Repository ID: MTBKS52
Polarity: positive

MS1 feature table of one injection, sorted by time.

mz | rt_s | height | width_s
578.567 | 899 | 2.3e1 | 6
117.959 | 899 | 2.2e1 | 7
142.986 | 900 | 2.3e1 | 3
596.599 | 900 | 2.0e1 | 7
1023.455 | 900 | 2.0e1 | 4
970.536 | 900 | 1.8e1 | 3
302.976 | 900 | 7.4e1 | 9
508.266 | 900 | 5.4e1 | 14
182.966 | 900 | 4.3e1 | 7
687.138 | 900 | 2.6e1 | 4
494.810 | 900 | 1.7e1 | 7
511.498 | 900 | 1.5e1 | 4
377.324 | 900 | 1.5e1 | 3
580.202 | 901 | 4.1e1 | 11
284.912 | 901 | 3.8e1 | 10
506.253 | 901 | 2.9e1 | 5
578.182 | 901 | 1.7e1 | 8
609.594 | 901 | 1.7e1 | 4
466.430 | 901 | 1.5e1 | 8
508.479 | 901 | 2.9e1 | 5
662.648 | 901 | 2.8e1 | 5
639.122 | 901 | 2.5e1 | 4
566.564 | 901 | 2.4e1 | 6
554.562 | 901 | 2.1e1 | 4
660.626 | 901 | 1.6e1 | 5
400.393 | 901 | 1.4e1 | 5
263.237 | 902 | 6.9e1 | 5
543.202 | 902 | 6.6e1 | 14
452.335 | 902 | 3.2e1 | 5
522.497 | 902 | 3.1e1 | 7
523.244 | 902 | 2.4e1 | 6
634.602 | 902 | 2.2e1 | 5
535.500 | 902 | 2.0e1 | 6
281.244 | 902 | 1.8e1 | 5
631.584 | 902 | 1.6e1 | 3
340.169 | 902 | 3.5e1 | 5
486.296 | 902 | 2.6e1 | 4
212.196 | 902 | 1.8e1 | 6
315.282 | 902 | 1.7e1 | 4
376.317 | 903 | 6.7e1 | 7
580.565 | 903 | 2.9e1 | 4
468.279 | 903 | 2.8e1 | 5
338.336 | 903 | 2.5e1 | 5
617.416 | 903 | 1.7e1 | 6
343.161 | 903 | 1.4e1 | 4
399.391 | 903 | 4.6e1 | 5
577.550 | 903 | 2.0e1 | 3
970.552 | 903 | 1.6e1 | 3
113.964 | 903 | 1.5e1 | 7
509.478 | 903 | 1.5e1 | 5
165.991 | 904 | 3.8e1 | 6
538.531 | 904 | 3.3e1 | 11
650.640 | 904 | 2.3e1 | 3
574.528 | 904 | 2.1e1 | 7
586.520 | 904 | 2.0e1 | 3
182.191 | 904 | 1.9e1 | 9
112.093 | 904 | 1.8e1 | 4
640.126 | 904 | 1.8e1 | 5
551.536 | 904 | 1.7e1 | 3
436.380 | 904 | 1.7e1 | 9
558.484 | 904 | 1.6e1 | 6
539.197 | 904 | 6.1e1 | 6
182.963 | 904 | 5.5e1 | 7
145.956 | 904 | 4.0e1 | 11
510.495 | 905 | 2.9e1 | 7
622.627 | 905 | 2.6e1 | 10
608.600 | 905 | 2.5e1 | 5
506.458 | 905 | 2.0e1 | 3
731.513 | 905 | 1.8e1 | 6
542.192 | 905 | 4.0e1 | 7
245.880 | 905 | 3.5e1 | 6
829.500 | 905 | 3.0e1 | 6
582.227 | 905 | 2.3e1 | 5
616.587 | 905 | 1.7e1 | 5
969.565 | 906 | 3.6e1 | 14
713.481 | 906 | 3.1e1 | 9
548.514 | 906 | 3.0e1 | 6
562.520 | 906 | 3.0e1 | 10
578.553 | 906 | 2.7e1 | 15
970.587 | 906 | 1.9e1 | 3
452.394 | 906 | 1.6e1 | 5
553.541 | 906 | 1.6e1 | 8
637.637 | 906 | 1.5e1 | 5
621.261 | 906 | 4.1e1 | 3
609.271 | 906 | 3.6e1 | 3
494.477 | 906 | 3.2e1 | 4
506.243 | 906 | 1.7e1 | 5
508.485 | 907 | 3.1e1 | 7
520.484 | 907 | 2.5e1 | 8
385.199 | 907 | 2.2e1 | 4
156.995 | 907 | 1.8e1 | 4
315.274 | 907 | 1.6e1 | 3
103.958 | 907 | 1.5e1 | 11
145.959 | 908 | 4.6e1 | 7
522.490 | 908 | 3.7e1 | 4
523.234 | 908 | 3.2e1 | 5
291.265 | 908 | 3.4e1 | 6
309.294 | 908 | 3.0e1 | 5
311.255 | 908 | 2.9e1 | 8
672.623 | 908 | 1.8e1 | 4
241.890 | 908 | 1.6e1 | 8
734.426 | 908 | 1.4e1 | 4
114.015 | 909 | 3.0e1 | 32
622.613 | 909 | 2.9e1 | 5
496.486 | 909 | 2.5e1 | 3
302.974 | 909 | 4.4e1 | 11
223.989 | 909 | 4.1e1 | 20
165.989 | 909 | 3.9e1 | 7
552.534 | 909 | 3.4e1 | 6
117.963 | 909 | 2.9e1 | 5
682.146 | 909 | 1.9e1 | 4
124.965 | 909 | 1.6e1 | 4
401.290 | 909 | 1.3e1 | 4
634.623 | 910 | 2.6e1 | 3
498.495 | 910 | 2.2e1 | 5
1025.473 | 910 | 1.5e1 | 3
239.237 | 910 | 2.0e1 | 12
241.890 | 910 | 1.6e1 | 8
113.519 | 911 | 1.5e1 | 7
145.955 | 911 | 5.4e1 | 10
144.981 | 911 | 5.3e1 | 10
449.265 | 911 | 4.6e1 | 7
552.546 | 911 | 3.3e1 | 6
568.564 | 911 | 2.5e1 | 6
641.133 | 911 | 2.4e1 | 5
100.960 | 911 | 2.3e1 | 7
486.276 | 911 | 1.6e1 | 5
564.537 | 912 | 3.4e1 | 3
167.990 | 912 | 2.5e1 | 3
992.544 | 912 | 1.8e1 | 3
156.995 | 912 | 1.8e1 | 6
354.330 | 912 | 1.7e1 | 5
567.560 | 912 | 1.5e1 | 3
112.088 | 912 | 1.5e1 | 4
715.193 | 912 | 1.5e1 | 3
658.627 | 912 | 1.4e1 | 4
101.010 | 912 | 3.5e1 | 26
496.470 | 912 | 3.0e1 | 3
969.546 | 912 | 2.7e1 | 7
495.465 | 912 | 1.7e1 | 3
634.425 | 912 | 1.5e1 | 3
115.966 | 913 | 6.3e1 | 38
245.883 | 913 | 4.1e1 | 3
284.912 | 913 | 3.8e1 | 15
536.519 | 913 | 3.7e1 | 5
588.541 | 913 | 3.2e1 | 10
534.492 | 913 | 2.9e1 | 3
525.509 | 913 | 2.5e1 | 4
241.884 | 913 | 1.5e1 | 4
976.561 | 913 | 1.4e1 | 4
565.533 | 913 | 3.0e1 | 5
577.543 | 913 | 1.7e1 | 4
101.967 | 913 | 1.4e1 | 4
314.280 | 914 | 6.0e1 | 5
617.413 | 914 | 4.8e1 | 4
620.600 | 914 | 3.9e1 | 3
510.494 | 914 | 3.8e1 | 7
601.418 | 914 | 3.3e1 | 3
608.604 | 914 | 2.9e1 | 6
616.414 | 914 | 2.7e1 | 4
156.991 | 914 | 2.0e1 | 4
556.563 | 914 | 1.7e1 | 4
207.015 | 914 | 1.4e1 | 6
182.964 | 914 | 6.0e1 | 10
186.981 | 914 | 5.0e1 | 4
606.597 | 914 | 3.3e1 | 6
546.493 | 914 | 2.5e1 | 7
486.296 | 914 | 1.9e1 | 5
615.562 | 914 | 1.8e1 | 6
543.201 | 915 | 5.2e1 | 9
871.488 | 915 | 3.8e1 | 3
580.574 | 915 | 3.5e1 | 18
866.540 | 915 | 3.3e1 | 5
596.604 | 915 | 3.0e1 | 13
576.543 | 915 | 2.9e1 | 5
574.533 | 915 | 2.8e1 | 5
494.802 | 915 | 2.5e1 | 4
532.492 | 915 | 2.3e1 | 5
470.475 | 915 | 1.5e1 | 4
146.985 | 916 | 3.3e1 | 4
590.542 | 916 | 3.2e1 | 3
599.394 | 916 | 2.5e1 | 4
110.017 | 916 | 2.4e1 | 19
650.661 | 916 | 2.4e1 | 6
392.360 | 916 | 2.1e1 | 6
584.574 | 916 | 2.1e1 | 4
619.580 | 916 | 1.7e1 | 5
313.901 | 916 | 1.5e1 | 6
100.012 | 916 | 6.4e1 | 36
467.269 | 916 | 5.0e1 | 8
824.549 | 916 | 4.8e1 | 6
245.878 | 916 | 4.0e1 | 11
830.487 | 916 | 3.1e1 | 5
500.517 | 916 | 1.7e1 | 5
183.963 | 916 | 1.6e1 | 7
266.117 | 916 | 1.4e1 | 5
829.499 | 917 | 7.7e1 | 8
592.247 | 917 | 6.3e1 | 4
466.419 | 917 | 2.2e1 | 6
831.470 | 917 | 2.1e1 | 2
644.596 | 917 | 2.0e1 | 4
927.226 | 917 | 1.8e1 | 5
649.628 | 917 | 1.7e1 | 4
308.300 | 917 | 1.4e1 | 3
453.785 | 917 | 4.1e1 | 11
634.612 | 917 | 3.7e1 | 8
578.564 | 917 | 3.6e1 | 4
117.963 | 917 | 2.7e1 | 6
539.531 | 917 | 1.9e1 | 5
602.560 | 918 | 2.5e1 | 4
635.602 | 918 | 2.3e1 | 3
286.902 | 918 | 1.6e1 | 5
538.201 | 918 | 1.6e1 | 4
575.530 | 918 | 1.5e1 | 5
492.448 | 918 | 1.5e1 | 4
145.959 | 918 | 6.0e1 | 11
508.272 | 918 | 5.4e1 | 13
256.913 | 918 | 1.8e1 | 7
554.557 | 919 | 3.3e1 | 3
610.621 | 919 | 3.1e1 | 5
522.499 | 919 | 2.9e1 | 5
660.634 | 919 | 2.6e1 | 4
393.206 | 919 | 4.7e1 | 4
223.987 | 919 | 4.0e1 | 6
453.780 | 919 | 3.3e1 | 5
560.519 | 919 | 2.6e1 | 10
568.579 | 919 | 2.6e1 | 5
482.467 | 919 | 2.2e1 | 4
605.568 | 919 | 2.1e1 | 8
658.616 | 919 | 2.1e1 | 7
494.821 | 919 | 1.9e1 | 3
545.378 | 919 | 1.5e1 | 6
136.022 | 919 | 1.4e1 | 7
624.632 | 920 | 3.1e1 | 9
583.205 | 920 | 2.2e1 | 3
523.507 | 920 | 1.8e1 | 4
825.527 | 920 | 1.5e1 | 4
165.992 | 920 | 4.1e1 | 10
485.276 | 920 | 3.8e1 | 5
672.636 | 920 | 2.3e1 | 8
554.179 | 920 | 2.0e1 | 5
532.478 | 920 | 1.9e1 | 2
659.646 | 920 | 1.8e1 | 4
527.539 | 920 | 1.5e1 | 6
538.525 | 921 | 5.2e1 | 7
371.099 | 921 | 5.0e1 | 4
101.507 | 921 | 4.4e1 | 43
103.958 | 921 | 2.1e1 | 12
185.992 | 921 | 1.4e1 | 4
423.312 | 921 | 6.1e1 | 5
636.634 | 921 | 3.4e1 | 9
146.984 | 921 | 3.2e1 | 4
551.528 | 921 | 2.9e1 | 5
117.961 | 921 | 2.2e1 | 13
561.503 | 921 | 1.9e1 | 4
633.414 | 922 | 3.3e1 | 5
100.960 | 922 | 2.5e1 | 13
549.515 | 922 | 2.3e1 | 4
591.566 | 922 | 2.3e1 | 3
494.464 | 922 | 2.1e1 | 4
577.533 | 922 | 2.1e1 | 7
541.554 | 922 | 1.7e1 | 4
600.403 | 922 | 5.9e1 | 5
550.526 | 922 | 4.9e1 | 6
562.527 | 922 | 4.9e1 | 4
496.479 | 922 | 3.0e1 | 3
521.486 | 922 | 1.9e1 | 6
508.485 | 923 | 3.2e1 | 3
630.587 | 923 | 2.9e1 | 2
525.518 | 923 | 2.5e1 | 6
676.681 | 923 | 2.4e1 | 3
546.485 | 923 | 2.2e1 | 4
336.311 | 923 | 1.8e1 | 6
427.304 | 923 | 1.8e1 | 4
716.692 | 923 | 1.6e1 | 5
435.251 | 923 | 1.3e1 | 5
536.516 | 923 | 4.5e1 | 4
526.532 | 923 | 3.7e1 | 10
582.575 | 923 | 3.5e1 | 5
618.424 | 923 | 2.6e1 | 5
616.562 | 923 | 2.6e1 | 8
588.554 | 923 | 2.5e1 | 4
644.600 | 923 | 2.4e1 | 4
828.533 | 923 | 1.8e1 | 3
182.961 | 924 | 5.1e1 | 9
314.280 | 924 | 3.8e1 | 5
543.196 | 924 | 2.3e1 | 7
603.557 | 924 | 1.8e1 | 8
558.497 | 924 | 1.8e1 | 6
550.532 | 924 | 5.3e1 | 14
594.585 | 924 | 4.6e1 | 11
511.494 | 924 | 2.1e1 | 6
523.230 | 924 | 2.0e1 | 6
144.984 | 925 | 5.7e1 | 19
564.538 | 925 | 5.0e1 | 4
337.270 | 925 | 4.4e1 | 7
658.611 | 925 | 3.2e1 | 3
138.977 | 925 | 3.1e1 | 13
674.643 | 925 | 2.9e1 | 7
302.971 | 925 | 2.0e1 | 4
541.540 | 925 | 1.9e1 | 3
539.529 | 925 | 3.2e1 | 8
520.484 | 925 | 2.9e1 | 4
532.472 | 925 | 2.7e1 | 6
692.667 | 925 | 2.6e1 | 5
591.255 | 925 | 2.4e1 | 4
526.521 | 926 | 3.5e1 | 10
553.555 | 926 | 2.5e1 | 9
537.517 | 926 | 1.8e1 | 7
317.286 | 926 | 2.4e1 | 5
244.893 | 926 | 1.6e1 | 7
576.538 | 927 | 5.4e1 | 16
541.210 | 927 | 5.0e1 | 7
622.626 | 927 | 4.3e1 | 9
142.991 | 927 | 3.8e1 | 19
337.281 | 927 | 3.5e1 | 4
728.505 | 927 | 2.4e1 | 4
112.089 | 927 | 1.8e1 | 10
186.981 | 927 | 5.5e1 | 11
522.497 | 927 | 4.2e1 | 8
510.499 | 927 | 3.8e1 | 4
650.657 | 927 | 3.6e1 | 7
512.511 | 927 | 3.2e1 | 5
336.319 | 927 | 1.7e1 | 6
536.513 | 928 | 4.1e1 | 3
548.505 | 928 | 3.6e1 | 4
588.542 | 928 | 3.2e1 | 3
575.537 | 928 | 2.1e1 | 6
604.407 | 928 | 1.8e1 | 5
564.552 | 929 | 4.7e1 | 5
606.586 | 929 | 4.6e1 | 13
534.501 | 929 | 3.9e1 | 9
596.606 | 929 | 3.5e1 | 6
505.252 | 929 | 3.2e1 | 4
101.009 | 929 | 3.1e1 | 14
621.610 | 929 | 2.4e1 | 5
688.645 | 929 | 2.3e1 | 5
578.552 | 930 | 5.1e1 | 7
284.910 | 930 | 3.4e1 | 9
506.472 | 930 | 2.6e1 | 5
551.518 | 930 | 2.5e1 | 4
167.988 | 930 | 1.8e1 | 3
712.653 | 930 | 1.6e1 | 3
102.089 | 930 | 1.4e1 | 4
562.524 | 930 | 4.6e1 | 4
165.994 | 930 | 3.2e1 | 5
471.250 | 930 | 2.0e1 | 5
492.440 | 930 | 1.6e1 | 4
590.568 | 931 | 4.3e1 | 4
637.637 | 931 | 2.2e1 | 7
413.284 | 931 | 1.6e1 | 3
223.990 | 931 | 4.3e1 | 5
579.556 | 931 | 2.9e1 | 5
661.647 | 931 | 2.0e1 | 5
500.512 | 931 | 2.0e1 | 4
422.364 | 931 | 1.6e1 | 4
566.557 | 932 | 5.9e1 | 18
552.545 | 932 | 5.8e1 | 10
594.594 | 932 | 4.0e1 | 4
618.589 | 932 | 3.7e1 | 9
660.626 | 932 | 3.6e1 | 3
591.566 | 932 | 2.9e1 | 4
575.516 | 932 | 2.2e1 | 4
677.668 | 932 | 2.1e1 | 5
715.178 | 932 | 2.0e1 | 5
601.424 | 932 | 1.7e1 | 4
357.267 | 932 | 1.4e1 | 5
482.461 | 932 | 2.7e1 | 5
672.636 | 932 | 2.3e1 | 7
542.562 | 932 | 1.7e1 | 3
624.646 | 933 | 4.2e1 | 4
334.310 | 933 | 7.1e1 | 5
441.319 | 933 | 6.8e1 | 6
604.577 | 933 | 4.2e1 | 14
588.534 | 933 | 3.6e1 | 4
602.554 | 933 | 3.6e1 | 4
534.491 | 933 | 3.2e1 | 9
623.624 | 933 | 3.0e1 | 6
509.478 | 933 | 1.7e1 | 9
599.534 | 933 | 1.5e1 | 5
576.547 | 934 | 5.0e1 | 11
182.192 | 934 | 3.1e1 | 11
649.626 | 934 | 2.7e1 | 9
498.490 | 934 | 2.2e1 | 3
639.636 | 934 | 1.9e1 | 4
708.661 | 934 | 1.8e1 | 3
156.988 | 934 | 1.5e1 | 7
560.509 | 934 | 3.0e1 | 6
581.579 | 934 | 2.7e1 | 6
927.220 | 934 | 2.0e1 | 6
555.564 | 934 | 1.9e1 | 4
523.242 | 934 | 1.9e1 | 6
617.551 | 934 | 1.9e1 | 4
608.604 | 935 | 5.3e1 | 16
646.620 | 935 | 4.3e1 | 5
492.455 | 935 | 2.7e1 | 6
656.601 | 935 | 2.6e1 | 5
465.247 | 935 | 1.4e1 | 3
728.490 | 935 | 1.4e1 | 4
562.533 | 935 | 5.7e1 | 10
